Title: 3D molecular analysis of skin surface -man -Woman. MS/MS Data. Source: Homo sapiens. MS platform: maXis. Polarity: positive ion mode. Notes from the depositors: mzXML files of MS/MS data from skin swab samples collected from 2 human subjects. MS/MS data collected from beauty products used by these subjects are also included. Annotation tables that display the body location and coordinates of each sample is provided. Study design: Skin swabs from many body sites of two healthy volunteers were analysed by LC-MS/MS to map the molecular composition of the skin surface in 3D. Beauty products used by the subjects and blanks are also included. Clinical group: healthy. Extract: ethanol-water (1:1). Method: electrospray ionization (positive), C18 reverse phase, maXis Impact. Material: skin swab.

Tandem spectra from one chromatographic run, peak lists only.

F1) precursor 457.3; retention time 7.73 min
# Peak m/z	norm. int.
109.1	14
110.1	18
181.9	17
205.8	11
209.4	14
224.9	8
226.9	12
274.7	14
303.1	17
349.3	15
381.6	2
401.3	8
422.9	13
449.8	8
455.3	9
457.4	100
457.4	3
457.5	5
457.6	4

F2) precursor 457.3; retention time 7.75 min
# Peak m/z	norm. int.
159.0	5
191.1	3
202.0	3
226.9	3
233.1	3
260.1	3
262.1	3
307.9	3
313.2	3
314.2	4
323.0	3
334.5	4
335.7	3
345.1	5
348.3	3
371.3	3
383.7	3
393.2	4
394.7	3
410.2	3
431.0	4
441.3	3
447.7	3
448.9	5
455.2	3
455.3	4
457.2	3
457.3	100

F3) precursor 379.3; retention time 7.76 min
# Peak m/z	norm. int.
90.5	3
237.9	26
270.0	17
273.1	17
293.2	14
363.3	19
374.9	19
375.1	18
377.2	16
377.3	13
379.2	8
379.3	100
379.4	6

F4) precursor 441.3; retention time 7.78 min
# Peak m/z	norm. int.
83.9	7
96.3	5
127.3	9
150.6	10
152.2	17
183.0	10
215.2	8
273.0	7
285.0	13
311.3	8
319.5	5
326.7	10
329.2	12
342.7	9
344.4	5
344.7	5
344.9	5
381.2	7
387.1	10
394.2	10
433.2	11
438.8	3
441.0	5
441.3	100
441.4	10

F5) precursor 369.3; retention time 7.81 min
# Peak m/z	norm. int.
225.3	18
236.8	13
265.0	8
270.4	13
282.1	14
325.2	11
334.7	14
364.7	8
367.2	13
367.3	12
367.3	14
369.2	12
369.3	100

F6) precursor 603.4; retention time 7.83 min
# Peak m/z	norm. int.
107.9	6
226.9	14
233.1	34
401.9	29
464.4	35
563.4	18
580.1	37
600.5	36
603.4	100
603.4	33

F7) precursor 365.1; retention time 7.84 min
# Peak m/z	norm. int.
145.1	6
152.3	7
159.0	5
165.1	4
165.6	5
173.4	5
197.1	6
203.8	5
217.6	4
227.0	10
243.1	6
257.2	6
261.2	4
267.1	5
273.1	5
294.9	5
297.0	5
298.6	7
299.2	6
299.9	4
303.9	7
307.1	4
319.8	4
328.3	4
328.9	5
361.0	5
364.8	6
365.1	100

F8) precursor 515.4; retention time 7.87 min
# Peak m/z	norm. int.
77.9	16
163.1	12
177.1	16
203.6	11
206.9	11
224.1	2
226.9	12
242.9	9
255.1	17
291.9	9
305.2	14
308.9	18
322.9	12
371.4	7
423.4	5
447.0	14
449.2	13
491.7	17
495.2	11
512.2	13
512.4	11
513.0	13
513.3	14
515.0	18
515.3	13
515.4	100
515.7	8

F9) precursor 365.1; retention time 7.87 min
# Peak m/z	norm. int.
89.5	4
133.7	9
159.0	7
169.0	10
169.1	2
174.7	7
181.0	8
200.9	11
226.9	4
232.4	10
243.5	5
255.7	9
294.3	9
323.4	3
363.2	9
365.1	100
365.2	7
365.3	7
365.3	7
365.5	4

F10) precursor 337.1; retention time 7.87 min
# Peak m/z	norm. int.
141.0	12
147.3	12
148.1	24
156.1	19
213.8	7
224.1	18
243.5	13
250.1	13
267.5	5
269.5	11
288.2	12
321.3	10
335.2	12
337.1	100
337.3	6

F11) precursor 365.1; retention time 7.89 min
# Peak m/z	norm. int.
77.8	10
97.6	13
110.2	12
191.8	8
196.3	9
207.8	1
214.6	12
226.9	11
236.4	8
243.1	11
247.1	9
251.6	8
257.7	1
281.1	8
301.9	7
312.5	5
330.7	12
349.3	4
359.7	10
361.2	3
363.3	7
365.0	7
365.1	100
365.2	10

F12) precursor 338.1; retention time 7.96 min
# Peak m/z	norm. int.
97.1	72
98.1	56
103.7	26
122.7	96
133.4	92
146.9	12
177.7	68
233.0	94
271.0	90
279.1	62
290.3	88
317.6	30
331.3	50
336.2	58
336.3	74
338.1	88
338.3	100
338.5	92

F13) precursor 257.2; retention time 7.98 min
# Peak m/z	norm. int.
78.1	22
107.1	17
117.1	13
131.1	14
135.1	16
136.1	21
145.1	11
147.8	23
187.2	12
203.0	22
237.2	12
257.1	17
257.2	12
257.2	100
257.5	15

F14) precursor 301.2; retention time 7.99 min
# Peak m/z	norm. int.
92.0	4
97.1	46
105.1	34
117.1	29
152.8	4
212.9	23
252.8	4
257.3	29
258.3	24
261.4	29
284.3	24
301.2	100

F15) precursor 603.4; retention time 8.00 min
# Peak m/z	norm. int.
113.6	3
123.0	22
184.9	21
292.6	25
299.3	10
319.7	29
329.2	21
337.1	23
360.2	16
406.3	23
430.5	7
531.1	12
533.4	26
579.2	14
601.3	17
603.3	31
603.4	100
603.5	15
603.6	14

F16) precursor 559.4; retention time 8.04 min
# Peak m/z	norm. int.
109.8	16
121.4	15
137.7	4
218.9	26
223.6	15
226.9	32
233.2	11
254.1	25
264.2	16
278.2	26
288.9	16
298.0	28
301.2	19
326.7	28
328.1	12
378.9	9
424.2	22
454.5	19
468.9	17
473.3	29
550.2	8
552.8	14
554.0	24
557.1	26
557.9	28
559.1	100
559.4	52

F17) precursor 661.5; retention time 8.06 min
# Peak m/z	norm. int.
85.6	23
121.0	25
133.0	18
183.1	11
236.2	14
256.9	11
263.1	11
327.2	10
337.1	11
338.8	10
382.3	12
389.0	12
422.9	10
456.9	15
498.9	11
524.8	13
525.9	12
526.8	10
551.7	9
615.4	13
618.8	14
626.8	16
640.5	10
656.1	10
657.4	15
659.3	12
661.4	100
661.6	14

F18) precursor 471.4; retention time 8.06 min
# Peak m/z	norm. int.
112.7	10
147.2	25
183.1	29
231.1	15
266.0	18
318.2	20
337.1	25
355.9	17
406.4	27
406.5	16
469.3	18
471.3	21
471.4	100

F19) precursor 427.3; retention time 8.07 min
# Peak m/z	norm. int.
222.5	18
226.9	21
269.5	27
288.9	23
304.6	31
308.2	27
313.9	28
333.3	32
362.9	32
400.3	41
424.3	22
425.2	17
425.3	82
427.3	54
427.3	100

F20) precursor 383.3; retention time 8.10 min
# Peak m/z	norm. int.
117.9	7
118.4	7
135.2	9
148.0	11
158.6	3
171.0	10
173.1	16
246.0	13
246.9	10
254.8	15
282.3	12
321.2	9
337.8	11
338.4	9
338.9	14
341.2	14
348.4	9
377.9	9
379.8	10
381.1	12
381.2	10
381.3	24
381.4	7
383.0	10
383.3	100

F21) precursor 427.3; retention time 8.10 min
# Peak m/z	norm. int.
105.2	6
226.9	52
227.4	8
268.8	14
311.2	14
311.3	12
312.8	17
333.6	12
403.8	6
425.3	15
425.4	20
427.3	30
427.3	100

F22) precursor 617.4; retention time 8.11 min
# Peak m/z	norm. int.
169.9	5
191.2	5
197.4	39
202.1	30
227.0	21
230.9	38
257.2	22
259.2	29
312.6	11
338.1	26
394.0	5
480.2	29
481.2	15
484.9	33
573.1	18
614.4	29
617.1	17
617.4	100

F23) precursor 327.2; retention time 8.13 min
# Peak m/z	norm. int.
91.6	17
109.1	30
117.4	16
133.0	20
142.8	12
152.1	19
184.1	16
185.2	21
238.9	14
283.2	21
284.3	23
292.2	22
300.0	20
325.3	17
325.3	20
327.2	16
327.2	100
327.5	4
327.6	19
327.6	6

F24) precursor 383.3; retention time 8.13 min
# Peak m/z	norm. int.
103.3	27
138.2	40
145.2	36
147.0	27
155.1	38
177.5	32
179.1	48
229.0	49
245.1	31
271.4	36
283.9	19
317.9	32
327.2	35
328.9	30
340.2	41
341.2	40
344.2	49
359.2	31
381.1	50
381.2	48
381.3	59
383.3	100
383.4	35

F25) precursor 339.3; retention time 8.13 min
# Peak m/z	norm. int.
89.1	16
137.3	18
200.9	17
248.8	18
285.7	11
321.3	19
337.1	100
337.3	26
339.3	79

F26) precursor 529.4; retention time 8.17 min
# Peak m/z	norm. int.
131.1	15
133.1	16
147.1	11
194.1	11
219.1	13
225.9	10
256.0	2
339.0	5
374.2	9
387.7	12
408.3	16
415.0	11
430.9	3
447.5	6
463.2	11
503.3	7
522.9	4
526.4	9
526.8	16
529.4	100

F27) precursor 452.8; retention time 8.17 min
# Peak m/z	norm. int.
370.6	66
396.9	25
412.3	52
435.4	47
452.8	100
453.0	9

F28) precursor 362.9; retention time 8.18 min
# Peak m/z	norm. int.
140.6	30
159.0	63
212.3	49
227.0	100
227.6	15
232.1	27
236.9	39
243.7	24
248.1	29
250.1	25
250.3	31
271.9	16
280.2	20
287.9	39
295.9	28
314.8	26
323.9	38
342.3	17
360.3	21
360.5	11
360.8	8
361.2	67
361.2	21
361.3	56
361.3	11
363.2	32
363.3	35

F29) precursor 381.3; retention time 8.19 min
# Peak m/z	norm. int.
162.5	11
174.2	9
180.1	11
184.1	2
199.0	15
215.6	14
235.2	9
239.3	8
305.2	10
335.9	13
336.3	8
363.2	4
363.3	8
381.1	11
381.2	12
381.3	100
381.3	14
381.4	4

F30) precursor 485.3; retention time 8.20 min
# Peak m/z	norm. int.
154.6	3
226.9	20
227.5	8
270.3	16
333.2	18
418.3	12
477.1	11
483.3	23
483.4	7
485.1	20
485.2	17
485.3	100
485.5	7
485.7	18

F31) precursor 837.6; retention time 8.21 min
# Peak m/z	norm. int.
82.1	19
135.0	26
144.0	38
200.9	26
226.9	23
288.9	37
338.9	19
345.6	28
362.9	33
431.8	31
435.2	31
475.3	24
495.4	25
498.9	41
500.4	23
566.9	28
634.9	23
635.4	26
662.9	28
667.7	22
702.9	20
717.5	28
766.2	30
770.9	32
781.1	22
834.6	23
837.5	47
837.6	100

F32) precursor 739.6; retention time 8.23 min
# Peak m/z	norm. int.
127.9	12
252.9	11
256.9	11
315.2	18
373.8	14
380.3	12
381.3	100
381.3	4
382.3	53
383.2	11
383.3	11
394.2	10
395.4	12
468.9	14
521.2	5
604.8	7
670.0	7
704.5	8
736.5	15
737.6	12
737.6	13

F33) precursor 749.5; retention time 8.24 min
# Peak m/z	norm. int.
227.0	10
253.9	10
265.8	10
325.0	9
365.1	8
366.1	9
366.9	10
381.3	10
396.2	16
434.3	15
473.9	12
474.8	12
474.9	12
485.4	10
523.5	10
540.9	14
571.4	7
582.8	12
651.9	10
717.5	10
724.2	18
746.5	10
746.6	14
746.6	9
747.5	9
748.0	15
749.5	100
749.6	8

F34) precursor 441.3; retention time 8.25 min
# Peak m/z	norm. int.
103.4	3
245.4	22
315.2	19
387.1	18
394.0	26
419.7	29
428.1	14
437.5	15
438.8	15
439.4	24
441.2	17
441.3	100

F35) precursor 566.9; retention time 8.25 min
# Peak m/z	norm. int.
75.0	49
91.8	22
106.5	6
136.0	28
159.0	30
161.0	24
226.9	43
227.0	45
268.9	31
294.9	20
325.2	46
337.9	27
376.9	27
430.9	100
431.9	17
432.9	20
498.9	41
549.5	12
564.9	28
565.3	36
566.9	24
566.9	22

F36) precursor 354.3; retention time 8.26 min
# Peak m/z	norm. int.
97.0	20
101.0	22
122.7	19
199.1	22
201.0	13
227.0	8
243.2	18
294.9	17
295.3	40
313.3	18
313.3	27
314.3	17
314.3	17
331.3	100
331.8	12
332.3	29
352.3	26
352.4	15
354.3	16
354.5	8

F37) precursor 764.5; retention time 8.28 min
# Peak m/z	norm. int.
184.3	18
226.9	24
240.1	18
269.9	17
279.6	20
304.3	17
356.9	19
385.0	17
409.3	27
431.8	21
628.9	18
634.9	16
696.9	17
714.1	21
718.2	19
725.5	20
726.8	34
735.3	29
739.8	19
756.1	16
760.7	22
760.9	19
761.5	31
761.7	24
762.0	27
762.4	19
762.8	16
764.5	100

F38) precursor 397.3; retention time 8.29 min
# Peak m/z	norm. int.
128.3	85
160.8	51
188.1	49
243.2	9
257.2	49
263.1	69
284.8	49
293.4	35
301.3	48
317.3	55
329.2	68
331.3	20
372.2	57
393.0	75
397.3	100
397.3	12

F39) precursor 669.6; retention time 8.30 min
# Peak m/z	norm. int.
159.0	35
181.7	32
193.1	33
226.9	35
255.2	26
283.3	70
284.3	33
299.1	33
310.1	32
311.3	68
312.2	32
312.3	32
313.3	39
324.3	34
362.9	62
403.1	32
431.9	34
433.3	38
465.2	32
498.8	32
572.3	26
613.4	32
616.2	39
667.1	32
667.5	100
667.6	46
667.6	39
669.6	31

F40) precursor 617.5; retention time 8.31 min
# Peak m/z	norm. int.
75.9	8
178.4	6
197.8	5
221.1	6
229.2	7
242.9	6
248.0	7
272.5	7
277.2	5
346.9	8
365.1	8
473.2	6
484.9	5
491.3	5
499.7	5
550.3	9
557.7	5
570.4	7
571.0	6
583.3	5
614.4	6
614.5	13
614.9	6
615.4	6
615.5	7
615.5	7
617.2	6
617.5	100

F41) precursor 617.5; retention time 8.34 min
# Peak m/z	norm. int.
131.7	21
154.9	23
184.9	19
251.8	3
257.1	13
263.1	18
305.2	13
305.9	17
359.3	14
414.1	23
484.5	16
530.7	19
532.1	15
548.8	13
574.9	11
596.5	13
609.9	12
614.5	12
614.9	13
615.5	20
617.5	100

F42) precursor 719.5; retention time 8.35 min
# Peak m/z	norm. int.
135.0	38
159.0	37
209.1	22
235.2	23
291.2	27
293.7	20
296.5	43
318.9	28
320.9	33
353.2	30
363.2	26
365.1	31
366.1	25
379.9	42
381.3	38
385.2	41
430.9	41
444.9	27
515.9	40
579.9	34
582.9	21
651.9	22
656.1	22
671.6	23
676.8	23
719.3	48
719.3	22
719.5	100

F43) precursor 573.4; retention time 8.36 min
# Peak m/z	norm. int.
85.8	15
87.4	9
184.9	11
217.9	10
280.1	10
327.2	9
327.8	13
353.2	11
382.3	11
439.5	6
477.2	13
501.5	12
525.2	14
528.3	14
531.6	12
557.5	14
571.1	11
571.5	16
573.4	100

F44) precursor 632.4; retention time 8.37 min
# Peak m/z	norm. int.
90.9	28
203.9	24
227.0	45
228.0	28
243.4	21
263.8	20
337.1	20
340.4	20
344.1	21
360.7	22
389.4	21
409.2	25
427.3	31
430.9	34
440.8	27
490.9	19
498.9	24
503.0	20
566.9	27
609.4	30
621.5	21
629.4	25
629.7	21
630.0	19
630.1	18
630.2	20
630.5	21
632.4	100

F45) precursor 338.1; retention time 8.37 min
# Peak m/z	norm. int.
89.8	30
98.7	19
149.1	46
171.9	6
175.4	23
201.0	34
266.2	39
290.9	40
302.0	35
321.3	31
334.6	36
336.1	40
336.3	100
338.1	83

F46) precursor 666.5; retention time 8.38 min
# Peak m/z	norm. int.
159.0	29
165.7	25
181.1	35
182.5	28
206.4	30
227.0	49
228.0	28
244.1	21
283.3	96
287.2	24
307.1	25
311.3	100
312.3	49
400.2	19
434.4	28
566.9	22
572.9	19
598.8	27
600.0	23
607.5	34
622.4	24
636.5	28
646.7	31
652.1	26
663.4	27
664.4	43
666.6	21
666.9	25

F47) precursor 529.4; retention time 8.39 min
# Peak m/z	norm. int.
130.3	9
137.3	11
226.9	26
251.2	12
308.2	9
362.9	7
363.2	10
365.1	7
430.9	8
459.2	7
475.4	10
478.2	4
484.7	10
495.4	9
525.8	6
526.5	10
529.1	6
529.1	8
529.4	100
529.7	4

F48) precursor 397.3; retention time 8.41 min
# Peak m/z	norm. int.
78.6	4
113.9	4
116.3	5
168.2	3
188.0	6
202.9	4
209.8	4
233.2	4
261.1	4
263.0	3
265.5	6
302.0	2
329.3	3
335.0	4
339.3	4
350.2	5
351.3	6
352.5	4
357.1	5
370.8	2
394.1	6
394.8	2
395.2	6
397.3	4
397.3	100

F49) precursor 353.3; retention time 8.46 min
# Peak m/z	norm. int.
119.9	4
129.1	4
131.1	5
145.1	5
146.1	6
147.1	4
175.0	4
181.1	5
218.9	5
220.3	5
236.3	5
246.2	4
251.3	5
261.3	4
280.9	5
296.1	5
297.3	6
297.6	6
314.3	4
331.3	18
332.3	11
335.1	5
349.3	5
351.1	5
351.3	6
353.1	6
353.2	4
353.3	100

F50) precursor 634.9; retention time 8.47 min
# Peak m/z	norm. int.
116.8	20
156.7	24
159.0	24
226.9	30
308.8	23
362.9	28
365.1	19
397.3	22
430.9	20
441.6	19
498.9	100
501.8	19
502.7	18
540.4	23
549.9	17
565.5	27
584.5	17
600.1	19
609.4	27
617.9	19
631.4	29
632.4	38
632.7	27
633.2	18
633.3	29
634.9	17
634.9	19
635.2	20

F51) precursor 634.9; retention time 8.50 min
# Peak m/z	norm. int.
104.3	21
109.1	26
159.0	23
226.8	21
227.0	18
299.2	33
352.9	28
362.9	100
363.9	28
365.1	26
367.2	17
379.3	39
396.2	23
408.8	23
430.9	63
431.9	28
498.9	19
537.5	12
567.3	24
567.4	17
587.7	19
609.4	30
631.4	22
632.1	37
632.4	30
633.2	31
633.3	24
635.1	10
